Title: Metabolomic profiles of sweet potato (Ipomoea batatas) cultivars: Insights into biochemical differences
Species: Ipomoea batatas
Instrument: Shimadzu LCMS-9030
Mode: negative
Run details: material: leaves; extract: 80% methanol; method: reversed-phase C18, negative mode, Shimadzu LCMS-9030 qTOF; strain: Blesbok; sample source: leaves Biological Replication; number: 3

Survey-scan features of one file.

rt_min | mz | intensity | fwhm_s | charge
6.55 | 724.6245 | 9.0e2 | 2 | -
6.55 | 397.1358 | 1.8e3 | 6 | -
6.55 | 725.1711 | 9.1e2 | 3 | 3
6.56 | 773.3747 | 2.4e3 | 4 | 1
6.56 | 415.1466 | 9.0e2 | 5 | -
6.56 | 796.3149 | 3.3e3 | 6 | 1
6.56 | 542.2521 | 1.0e3 | 8 | -
6.56 | 630.3042 | 1.6e3 | 8 | 1
6.56 | 776.1814 | 1.2e3 | 5 | -
6.56 | 555.2942 | 1.1e3 | 2 | -
6.57 | 635.2490 | 1.0e3 | 8 | -
6.58 | 811.3337 | 1.6e3 | 5 | -
6.58 | 679.2046 | 1.1e3 | 6 | -
6.58 | 740.3718 | 9.5e2 | 6 | -
6.58 | 775.1803 | 2.9e3 | 5 | -
6.58 | 792.3734 | 2.3e3 | 6 | 1
6.58 | 297.2437 | 2.1e3 | 4 | -
6.58 | 634.2467 | 2.0e3 | 8 | -
6.58 | 777.2993 | 1.7e3 | 6 | -
6.58 | 779.3034 | 1.4e3 | 6 | -
6.58 | 725.1189 | 1.3e3 | 1 | -
6.58 | 614.2896 | 9.9e2 | 7 | -
6.59 | 535.3136 | 2.5e3 | 6 | 1
6.59 | 364.2497 | 1.4e3 | 6 | -
6.59 | 648.2627 | 1.3e3 | 14 | -
6.59 | 562.1041 | 1.2e3 | 1 | -
6.60 | 560.4226 | 2.3e3 | 14 | -
6.60 | 724.4934 | 1.0e3 | 2 | -
6.60 | 560.0229 | 1.7e3 | 3 | -
6.60 | 513.4251 | 1.1e3 | 3 | -
6.61 | 550.4095 | 2.4e3 | 2 | -
6.61 | 561.6293 | 9.8e2 | 3 | -
6.61 | 560.1135 | 3.4e3 | 4 | -
6.61 | 723.5671 | 1.6e3 | 3 | -
6.61 | 608.2279 | 1.2e3 | 8 | -
6.61 | 132.9231 | 1.1e3 | 8 | -
6.61 | 562.1114 | 9.9e2 | 3 | -
6.62 | 560.2595 | 1.4e3 | 1 | -
6.62 | 560.3992 | 1.2e3 | 4 | -
6.62 | 559.6208 | 3.5e3 | 4 | -
6.62 | 559.8826 | 1.8e3 | 2 | -
6.62 | 551.4057 | 1.4e3 | 3 | -
6.62 | 612.2271 | 1.2e3 | 7 | -
6.62 | 562.5532 | 1.1e3 | 3 | -
6.62 | 563.9307 | 9.2e2 | 2 | -
6.62 | 561.7264 | 9.1e2 | 6 | -
6.62 | 559.8732 | 2.4e3 | 3 | -
6.62 | 513.4505 | 1.2e3 | 2 | -
6.63 | 560.2785 | 3.5e3 | 4 | -
6.63 | 559.8987 | 3.1e3 | 2 | -
6.63 | 560.1394 | 2.1e3 | 2 | -
6.63 | 560.1944 | 2.6e3 | 4 | -
6.63 | 562.9130 | 1.0e3 | 10 | -
6.63 | 627.3009 | 2.0e3 | 6 | -
6.63 | 550.4400 | 1.0e3 | 4 | -
6.64 | 540.2368 | 1.4e3 | 6 | -
6.64 | 562.5325 | 1.2e3 | 3 | -
6.64 | 559.1637 | 1.1e3 | 2 | -
6.64 | 561.2008 | 1.9e3 | 1 | -
6.64 | 527.2540 | 1.5e3 | 6 | -
6.64 | 559.6637 | 2.4e3 | 3 | -
6.64 | 117.9281 | 1.1e3 | 7 | -
6.65 | 549.4351 | 2.6e3 | 5 | -
6.65 | 561.1051 | 2.0e3 | 7 | -
6.65 | 562.5428 | 1.2e3 | 3 | -
6.65 | 513.4337 | 9.4e2 | 2 | -
6.65 | 560.6683 | 1.8e3 | 5 | -
6.66 | 277.1507 | 1.6e3 | 3 | -
6.66 | 561.4302 | 2.5e3 | 1 | -
6.67 | 249.1497 | 1.4e3 | 5 | -
6.67 | 560.0223 | 2.4e3 | 1 | -
6.67 | 564.3293 | 1.1e3 | 2 | -
6.67 | 723.5288 | 2.2e3 | 3 | -
6.68 | 325.2173 | 9.1e2 | 5 | -
6.68 | 723.5440 | 3.1e3 | 3 | -
6.68 | 697.3677 | 1.2e3 | 4 | -
6.69 | 577.4140 | 2.7e3 | 1 | -
6.69 | 539.2542 | 1.3e3 | 9 | -
6.69 | 560.5723 | 1.8e3 | 2 | -
6.69 | 578.3769 | 1.8e3 | 1 | -
6.69 | 560.4936 | 1.4e3 | 2 | -
6.70 | 559.5660 | 1.5e3 | 2 | -
6.70 | 635.2295 | 2.2e3 | 4 | 1
6.70 | 293.2120 | 1.4e3 | 3 | -
6.71 | 559.4549 | 2.3e3 | 2 | -
6.71 | 714.2485 | 1.2e3 | 3 | -
6.71 | 560.1539 | 9.3e2 | 1 | -
6.71 | 594.4365 | 1.2e3 | 1 | -
6.71 | 593.5676 | 9.8e2 | 4 | -
6.71 | 579.9181 | 2.0e3 | 2 | -
6.71 | 576.8808 | 9.9e2 | 3 | -
6.72 | 503.2425 | 2.5e3 | 8 | 1
6.72 | 579.8341 | 2.2e3 | 4 | -
6.72 | 593.4431 | 2.2e3 | 1 | -
6.72 | 576.9117 | 1.5e3 | 2 | -
6.72 | 574.6998 | 1.4e3 | 2 | -
6.72 | 559.4276 | 1.1e3 | 5 | -
6.72 | 594.0679 | 1.0e3 | 1 | -
6.72 | 593.8750 | 9.5e2 | 2 | -
6.73 | 134.8943 | 2.4e3 | 13 | -
